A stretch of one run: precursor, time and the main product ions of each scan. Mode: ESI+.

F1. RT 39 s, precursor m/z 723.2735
m/e	Relative
337.107	168
409.161	1000
437.183	34
723.272	113

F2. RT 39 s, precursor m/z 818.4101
m/e	Relative
119.086	115
135.081	34
267.124	21
281.140	63
295.115	32
387.179	253
404.205	183
415.211	1000
432.238	565
818.409	200

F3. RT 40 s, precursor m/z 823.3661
m/e	Relative
409.162	215
437.194	1000
823.365	300

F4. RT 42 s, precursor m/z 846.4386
m/e	Relative
119.085	107
135.080	40
281.139	49
295.114	22
415.211	1000
432.238	545
846.440	277

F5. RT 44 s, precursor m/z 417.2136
m/e	Relative
119.086	641
120.089	526
121.092	102
135.078	82
282.139	66
335.125	76
372.943	66
400.256	133
400.293	63
417.219	1000

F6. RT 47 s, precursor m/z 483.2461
m/e	Relative
69.047	164
119.087	192
296.967	108
340.959	70
362.932	66
376.910	97
378.963	391
415.208	492
422.960	103
483.250	1000

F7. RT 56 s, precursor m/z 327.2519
m/e	Relative
57.074	95
59.064	96
98.986	118
127.112	208
152.060	173
215.028	97
228.085	179
233.036	101
309.171	70
327.251	1000

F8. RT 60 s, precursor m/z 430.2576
m/e	Relative
88.113	1000
183.101	28
301.165	43
333.302	30
413.290	101
430.257	366

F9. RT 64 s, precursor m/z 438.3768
m/e	Relative
89.062	242
133.084	168
239.149	1000
256.966	55
257.964	165
377.980	33
421.353	467
438.373	394

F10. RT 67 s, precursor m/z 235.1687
m/e	Relative
57.073	60
98.976	115
149.058	37
157.020	54
158.014	84
166.953	31
179.106	189
217.141	52
218.110	71
235.167	1000

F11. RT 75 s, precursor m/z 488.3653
m/e	Relative
57.073	24
127.112	66
233.190	23
277.215	41
299.222	72
327.252	1000
355.284	44
359.204	96
471.329	215
488.362	408

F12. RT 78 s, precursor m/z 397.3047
m/e	Relative
59.063	329
98.976	89
216.951	219
256.966	574
274.982	258
276.925	94
338.177	104
338.970	382
379.003	55
397.306	1000

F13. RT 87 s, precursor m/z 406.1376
m/e	Relative
149.044	275
207.032	605
223.064	1000
225.042	273
281.052	737
297.082	515
299.062	100
355.068	116
371.099	93
389.112	391

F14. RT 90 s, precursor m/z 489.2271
m/e	Relative
57.072	93
105.070	111
127.112	100
299.224	133
300.224	98
327.252	673
328.256	1000
384.315	58
472.331	176
489.222	212

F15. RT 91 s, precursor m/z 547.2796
m/e	Relative
59.063	196
356.277	14
378.967	14
382.958	28
383.142	21
384.324	14
442.960	23
461.045	31
486.952	16
547.278	1000

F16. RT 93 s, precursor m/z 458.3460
m/e	Relative
133.090	54
165.092	144
209.116	56
247.202	59
291.232	86
315.183	305
335.261	43
353.976	44
441.318	642
458.346	1000

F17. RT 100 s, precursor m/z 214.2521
m/e	Relative
69.963	55
71.942	37
112.968	81
113.951	225
127.039	48
131.961	78
154.976	178
172.987	455
190.996	49
214.253	1000

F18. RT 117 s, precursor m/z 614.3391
m/e	Relative
104.108	48
327.289	25
451.219	265
473.263	427
511.230	33
532.336	1000
552.298	29
554.318	112
614.337	836

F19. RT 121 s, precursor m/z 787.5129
m/e	Relative
104.108	35
473.264	276
474.267	92
532.337	1000
533.340	405
624.179	37
645.282	28
727.284	106
787.513	250

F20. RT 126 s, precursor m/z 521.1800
m/e	Relative
59.063	681
327.254	86
349.240	68
355.284	118
356.968	62
377.267	118
400.951	36
416.909	34
418.974	34
521.187	1000

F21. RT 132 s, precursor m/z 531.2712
m/e	Relative
69.047	61
119.086	540
133.067	95
256.965	62
279.120	64
328.256	70
370.276	99
397.207	70
471.211	70
531.272	1000

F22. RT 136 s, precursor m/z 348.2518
m/e	Relative
98.982	48
113.060	335
313.199	64
313.240	47
313.255	66
313.277	96
331.185	63
331.225	53
331.290	51
348.250	1000

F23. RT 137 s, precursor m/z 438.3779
m/e	Relative
89.061	150
133.084	282
177.115	69
239.148	1000
256.968	63
257.973	51
396.214	45
397.286	53
421.348	544
438.374	770

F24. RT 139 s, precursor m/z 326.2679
m/e	Relative
55.058	100
59.065	69
88.112	126
181.011	161
208.172	345
209.169	43
225.017	179
265.992	511
308.263	1000

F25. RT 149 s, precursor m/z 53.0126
m/e	Relative
53.006	1000

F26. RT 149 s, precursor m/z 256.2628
m/e	Relative
105.033	45
113.951	138
131.959	35
131.971	24
133.087	43
154.977	236
163.075	245
239.126	49
239.148	145
256.264	1000

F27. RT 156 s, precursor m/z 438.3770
m/e	Relative
89.063	126
133.087	211
151.097	49
177.112	62
239.149	1000
239.178	51
256.963	106
318.005	35
421.353	652
438.374	610

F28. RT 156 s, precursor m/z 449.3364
m/e	Relative
59.062	1000
88.112	31
238.948	51
256.982	52
322.962	88
342.999	30
367.235	31
404.975	66
414.260	100
449.342	599

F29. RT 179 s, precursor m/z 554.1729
m/e	Relative
207.032	79
223.063	301
266.998	179
281.050	242
297.082	70
355.069	773
371.101	1000
519.140	51
537.148	73
554.174	198

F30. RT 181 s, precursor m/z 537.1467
m/e	Relative
223.067	378
281.053	449
282.050	229
355.071	1000
371.100	966
372.941	630
414.870	258
416.958	318
474.898	212
520.132	222

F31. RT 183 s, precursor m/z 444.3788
m/e	Relative
59.063	419
185.115	75
283.193	89
310.214	190
323.225	56
328.236	128
355.260	59
427.297	61
427.381	49
444.378	1000

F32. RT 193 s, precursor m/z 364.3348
m/e	Relative
57.072	31
253.253	66
254.255	74
255.258	176
272.275	31
273.263	29
327.294	61
328.286	33
329.295	1000
347.305	665

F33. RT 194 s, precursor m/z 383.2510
m/e	Relative
256.966	205
309.205	1000
309.226	90
322.983	92
323.007	368
323.223	878
327.218	314
341.234	213
357.014	339
383.255	884

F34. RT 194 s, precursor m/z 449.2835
m/e	Relative
59.063	86
104.992	92
137.016	21
315.227	100
356.082	21
367.279	1000
389.030	22
389.261	272
449.278	262

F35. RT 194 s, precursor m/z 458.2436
m/e	Relative
169.975	65
205.997	135
322.167	129
324.182	399
327.291	201
342.201	144
398.218	66
440.221	47
440.236	284
458.245	1000

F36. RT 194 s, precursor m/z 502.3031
m/e	Relative
309.210	828
327.219	111
327.259	101
341.230	171
341.275	132
383.254	95
443.265	1000
461.229	120
461.277	117
502.303	176

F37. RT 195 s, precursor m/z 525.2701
m/e	Relative
180.975	28
181.078	36
213.007	46
367.278	56
391.209	177
409.216	32
409.224	42
465.248	1000
483.267	34
525.271	296

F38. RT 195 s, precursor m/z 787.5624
m/e	Relative
309.207	199
327.223	79
383.239	118
413.268	64
443.267	1000
461.275	62
635.489	61
635.508	58
727.536	455
787.560	984

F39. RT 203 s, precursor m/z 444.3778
m/e	Relative
59.062	802
88.114	119
102.129	272
185.115	86
283.184	213
310.217	557
339.009	175
384.255	248
427.301	392
444.381	1000

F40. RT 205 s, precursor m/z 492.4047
m/e	Relative
102.128	1000
251.047	65
307.107	106
363.170	250
369.018	43
383.026	34
419.232	221
475.168	45
475.295	385
492.406	323

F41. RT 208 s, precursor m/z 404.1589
m/e	Relative
207.033	396
209.009	42
223.064	621
225.041	167
248.986	53
265.016	74
281.050	1000
297.081	598
299.062	137
363.248	319

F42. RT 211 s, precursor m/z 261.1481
m/e	Relative
98.975	1000
99.977	257
140.004	210
141.003	268
158.996	170
159.035	51
159.040	69
160.004	181
201.031	39
201.062	58

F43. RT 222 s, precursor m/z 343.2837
m/e	Relative
57.071	91
71.088	132
101.025	1000
105.032	127
119.033	447
163.076	584
231.158	323
241.987	100
282.974	311
300.979	111

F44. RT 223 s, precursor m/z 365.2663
m/e	Relative
172.940	26
217.023	34
253.147	34
261.032	38
278.917	26
282.980	43
304.957	24
320.920	24
330.249	64
365.267	1000

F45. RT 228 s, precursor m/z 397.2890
m/e	Relative
155.031	217
173.040	357
216.951	91
256.965	213
274.975	146
285.164	326
334.914	70
338.346	61
338.964	76
397.293	1000

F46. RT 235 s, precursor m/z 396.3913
m/e	Relative
59.063	1000
216.949	31
229.965	24
234.901	33
284.171	36
295.193	64
313.212	28
361.279	41
379.308	68
396.397	447

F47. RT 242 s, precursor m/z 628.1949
m/e	Relative
223.063	247
266.997	157
281.051	182
297.083	87
341.017	188
355.071	869
371.101	1000
429.088	177
445.120	294
628.193	639

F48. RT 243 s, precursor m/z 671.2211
m/e	Relative
59.063	352
442.859	90
464.984	62
502.852	256
548.962	67
550.894	134
564.888	68
564.921	136
582.908	138
671.215	1000

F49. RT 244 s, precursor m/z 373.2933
m/e	Relative
59.064	70
98.976	157
201.149	67
245.232	85
263.236	124
271.941	1000
289.951	408
312.969	90
355.285	202
356.112	230

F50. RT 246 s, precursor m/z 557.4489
m/e	Relative
59.063	292
167.155	63
358.082	82
371.233	99
372.236	115
374.111	94
413.260	104
497.208	72
540.160	63
557.452	1000

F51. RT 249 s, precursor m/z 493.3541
m/e	Relative
102.128	388
103.088	22
103.131	115
327.252	94
349.235	57
363.169	17
364.175	54
420.240	54
476.300	63
493.348	1000

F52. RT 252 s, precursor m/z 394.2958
m/e	Relative
149.022	226
150.026	310
151.028	376
152.032	134
169.038	53
195.121	177
281.162	60
282.166	42
377.324	145
394.299	1000

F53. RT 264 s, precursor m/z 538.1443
m/e	Relative
207.031	349
223.063	1000
225.043	184
281.050	677
297.083	105
299.061	287
415.037	89
503.110	81
521.118	328
538.142	189

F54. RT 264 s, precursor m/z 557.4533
m/e	Relative
59.062	1000
223.065	583
300.070	338
327.958	294
356.069	307
413.265	661
418.041	565
496.948	544
506.096	530
522.132	818

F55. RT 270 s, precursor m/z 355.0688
m/e	Relative
69.071	21
73.048	21
83.087	22
97.101	23
135.117	23
267.000	66
303.305	68
321.316	128
338.342	1000
355.072	173

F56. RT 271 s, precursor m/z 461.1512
m/e	Relative
57.071	150
266.997	225
272.191	136
298.994	143
299.220	428
300.222	1000
328.263	249
356.290	869
398.887	165
398.896	275

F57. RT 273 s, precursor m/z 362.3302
m/e	Relative
57.074	51
109.103	31
127.113	73
172.947	26
201.148	562
241.992	36
327.215	36
327.253	1000
345.258	28
362.329	409

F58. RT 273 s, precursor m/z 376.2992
m/e	Relative
229.196	142
256.962	1000
274.968	116
274.981	338
315.998	437
334.014	128
341.232	216
341.304	927
359.322	399
376.305	613

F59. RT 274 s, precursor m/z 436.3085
m/e	Relative
98.979	120
149.023	273
262.974	65
279.154	101
376.283	657
376.300	153
391.287	159
394.291	120
419.328	138
436.305	1000

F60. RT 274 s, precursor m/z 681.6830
m/e	Relative
344.227	37
344.349	1000
413.261	51
623.312	50
664.452	195
681.680	430

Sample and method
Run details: run type: standard; method: positive mode; material: lipid standards
Project: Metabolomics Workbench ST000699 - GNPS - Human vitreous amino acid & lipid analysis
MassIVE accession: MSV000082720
